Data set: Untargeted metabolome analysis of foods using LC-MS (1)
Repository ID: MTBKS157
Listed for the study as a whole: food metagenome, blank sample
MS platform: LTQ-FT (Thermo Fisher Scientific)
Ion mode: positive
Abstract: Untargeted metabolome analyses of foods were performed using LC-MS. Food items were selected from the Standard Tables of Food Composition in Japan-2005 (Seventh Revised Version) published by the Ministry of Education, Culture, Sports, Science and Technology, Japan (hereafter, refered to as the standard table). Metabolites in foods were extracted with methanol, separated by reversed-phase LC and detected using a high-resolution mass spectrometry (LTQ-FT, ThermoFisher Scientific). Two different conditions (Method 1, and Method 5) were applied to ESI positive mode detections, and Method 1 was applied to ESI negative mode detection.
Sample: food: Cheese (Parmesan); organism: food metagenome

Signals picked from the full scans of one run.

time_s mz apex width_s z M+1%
2365 832.659 3.0e5 10 - -
2365 814.018 2.9e5 17 - -
2365 756.962 2.8e5 12 - -
2365 700.619 2.7e5 24 - -
2367 588.837 1.3e6 27 3 60
2367 1176.339 7.5e5 17 3 332
2367 707.005 6.9e5 23 - -
2367 784.448 6.2e5 25 - -
2367 543.619 5.1e5 15 - -
2367 882.964 3.7e5 20 - -
2367 730.987 3.7e5 10 - -
2367 797.257 3.2e5 12 - -
2367 1095.980 2.8e5 24 - -
2367 912.345 2.6e5 20 - -
2369 588.753 9.0e5 18 3 123
2369 1008.289 4.4e5 23 - -
2369 1412.213 3.5e5 18 - -
2369 441.439 2.8e5 18 - -
2369 974.428 2.8e5 13 - -
2370 785.449 1.1e6 13 1 20
2370 642.732 9.3e5 15 - -
2370 799.460 7.9e5 12 - -
2370 543.773 5.3e5 35 - -
2370 642.823 5.3e5 22 - -
2370 589.254 5.0e5 30 - -
2370 543.697 4.7e5 25 - -
2370 925.064 3.4e5 29 - -
2370 832.459 3.1e5 13 - -
2370 392.447 2.9e5 17 - -
2370 1046.309 2.8e5 12 - -
2370 1095.728 2.8e5 13 2 84
2370 294.301 2.7e5 17 - -
2370 813.905 2.7e5 32 - -
2370 921.023 2.7e5 12 - -
2370 1008.522 2.6e5 17 - -
2372 642.094 1.2e6 25 - -
2372 882.378 7.0e5 20 - -
2372 654.287 4.6e5 14 - -
2372 1046.165 4.5e5 19 - -
2372 915.517 4.2e5 17 - -
2372 1008.808 3.7e5 20 - -
2372 915.269 3.5e5 17 2 70
2372 1052.171 3.1e5 19 - -
2372 543.542 2.9e5 35 - -
2372 813.686 2.9e5 20 - -
2372 642.002 2.7e5 18 - -
2374 1177.340 8.1e5 23 - -
2374 1040.449 3.7e5 17 - -
2374 543.465 3.2e5 15 - -
2374 1052.029 2.6e5 12 - -
2374 792.675 2.6e5 17 - -
2374 1411.809 2.6e5 29 - -
2375 706.905 1.2e6 18 - -
2375 642.912 4.6e5 10 - -
2375 713.508 4.6e5 12 - -
2375 1027.592 3.5e5 24 - -
2375 920.899 2.7e5 17 - -
2377 719.214 7.2e5 14 - -
2377 542.142 5.4e5 10 3 86
2377 785.559 4.5e5 22 - -
2377 501.551 3.9e5 8 - -
2377 542.308 3.2e5 19 - -
2377 650.168 3.0e5 12 - -
2377 650.569 2.8e5 8 - -
2377 792.565 2.8e5 14 - -
2377 891.634 2.8e5 25 - -
2379 501.300 5.9e5 10 - -
2379 960.081 3.5e5 24 - -
2379 552.407 3.3e5 20 - -
2379 501.048 3.3e5 8 - -
2379 668.065 2.9e5 8 - -
2379 891.760 2.8e5 24 - -
2379 720.396 2.8e5 14 - -
2380 583.132 5.3e5 7 - -
2380 654.197 4.3e5 24 - -
2380 650.368 4.0e5 17 - -
2380 348.530 3.8e5 15 3 84
2380 785.562 3.6e5 12 - -
2380 1013.432 3.3e5 7 - -
2380 621.172 3.2e5 17 - -
2380 864.274 3.1e5 22 - -
2380 424.932 2.7e5 17 - -
2380 394.580 2.6e5 15 - -
2382 975.553 7.3e5 17 - -
2382 853.735 7.2e5 25 - -
2382 562.951 7.0e5 94 - -
2382 843.093 6.7e5 91 - -
2382 964.822 6.5e5 94 - -
2382 690.517 6.3e5 15 - -
2382 613.797 6.2e5 17 - -
2382 962.238 6.1e5 94 - -
2382 959.668 5.7e5 42 - -
2382 517.713 5.6e5 94 - -
2382 569.575 4.8e5 14 - -
2382 967.421 4.8e5 94 - -
2382 560.317 4.7e5 93 - -
2382 789.156 4.7e5 15 - -
2382 1079.966 4.7e5 12 - -
2382 563.835 4.5e5 93 - -
2382 1124.107 4.1e5 91 - -
